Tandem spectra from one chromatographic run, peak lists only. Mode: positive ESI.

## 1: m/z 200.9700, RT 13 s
#mass/charge,INTENSITY
70.065,4.5
84.081,5.8
84.960,49.7
102.970,10.5
120.981,3.5
134.999,20.9
153.010,11.4
162.994,23.9
172.978,8.9
190.954,3.1
190.989,100.0
191.990,11.2
200.973,17.9

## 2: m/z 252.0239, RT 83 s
#mass/charge,INTENSITY
56.070,5.3
86.097,36.2
87.899,6.1
89.966,6.9
120.044,11.0
147.055,14.1
226.023,7.1
226.046,12.0
252.025,100.0

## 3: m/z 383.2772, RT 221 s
#mass/charge,INTENSITY
70.066,3.7
72.081,6.2
84.081,3.9
86.096,6.5
110.071,3.1
118.160,3.5
156.077,4.7
245.129,2.9
301.155,5.7
309.943,3.4
313.915,3.7
359.779,3.6
383.277,100.0

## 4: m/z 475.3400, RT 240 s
#mass/charge,INTENSITY
70.065,13.2
84.081,6.4
86.097,9.2
86.947,7.3
90.121,6.2
212.884,5.7
280.931,6.8
475.338,100.0

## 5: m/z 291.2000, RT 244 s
#mass/charge,INTENSITY
67.054,26.3
69.035,30.5
78.934,27.2
81.070,33.7
93.070,48.4
133.101,27.8
145.100,36.3
147.081,51.4
149.097,35.3
166.086,45.1
273.186,100.0

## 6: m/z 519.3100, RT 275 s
#mass/charge,INTENSITY
86.096,3.0
447.293,96.7
448.296,8.1
519.313,100.0

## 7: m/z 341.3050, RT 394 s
#mass/charge,INTENSITY
55.055,5.9
57.034,27.8
57.070,74.1
61.952,2.8
67.055,16.1
69.070,21.5
71.086,68.0
81.070,28.2
83.086,23.0
84.969,2.9
85.101,46.7
89.060,3.4
95.086,40.0
97.101,18.1
109.101,20.2
114.908,3.4
123.116,5.5
135.117,4.1
140.066,3.9
149.133,4.0
176.068,3.6
230.261,3.2
285.278,4.6
323.273,7.4
341.308,100.0

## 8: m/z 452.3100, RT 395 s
#mass/charge,INTENSITY
69.070,3.4
84.081,8.5
115.036,10.6
280.300,100.0
281.304,9.4
298.310,39.3
434.303,17.7
452.314,13.4

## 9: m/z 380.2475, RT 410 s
#mass/charge,INTENSITY
123.044,81.2
321.210,66.5
339.185,12.0
339.221,100.0
340.228,6.7
357.232,38.0
361.275,25.1

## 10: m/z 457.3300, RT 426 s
#mass/charge,INTENSITY
57.034,5.0
115.037,9.0
171.793,7.6
248.249,6.2
266.091,6.7
282.278,8.0
311.379,6.5
321.277,41.5
325.801,7.6
457.329,100.0

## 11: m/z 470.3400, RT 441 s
#mass/charge,INTENSITY
90.977,6.0
126.113,3.2
304.236,3.9
321.276,59.9
470.337,100.0

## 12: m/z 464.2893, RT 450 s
#mass/charge,INTENSITY
51.048,4.2
63.970,5.1
105.904,5.6
184.174,6.2
292.300,41.5
310.311,13.4
315.229,46.9
464.290,100.0

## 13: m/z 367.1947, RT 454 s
#mass/charge,INTENSITY
56.965,14.1
123.012,2.2
237.079,2.5
250.821,1.8
321.195,2.0
367.195,100.0

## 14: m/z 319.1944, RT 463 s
#mass/charge,INTENSITY
56.000,2.0
56.965,13.0
60.012,2.1
71.953,2.1
146.996,2.9
223.263,2.3
319.194,100.0

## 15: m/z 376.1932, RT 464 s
#mass/charge,INTENSITY
55.935,3.5
90.948,3.9
123.044,5.1
331.136,5.4
333.150,20.5
334.161,13.6
335.167,100.0
336.170,8.3
363.906,3.3

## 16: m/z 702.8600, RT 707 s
#mass/charge,INTENSITY
90.977,57.1
158.964,64.6
184.073,7.2
226.952,100.0
294.938,4.1
362.926,11.2

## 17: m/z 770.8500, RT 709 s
#mass/charge,INTENSITY
90.977,46.3
158.964,49.6
226.952,100.0
362.926,15.7
430.916,4.9

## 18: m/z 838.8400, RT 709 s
#mass/charge,INTENSITY
90.977,40.8
158.964,48.5
226.952,100.0
362.928,17.9
430.913,3.5

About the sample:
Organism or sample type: Mus musculus
Acquired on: Q Exactive
Preparation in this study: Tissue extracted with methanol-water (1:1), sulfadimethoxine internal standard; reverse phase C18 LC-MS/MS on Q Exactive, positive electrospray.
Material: caecum
Method: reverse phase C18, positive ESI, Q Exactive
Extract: methanol-water (1:1)
Title: ABX 3D Mouse Plates 1-16
Keywords: 3DMouse
Repository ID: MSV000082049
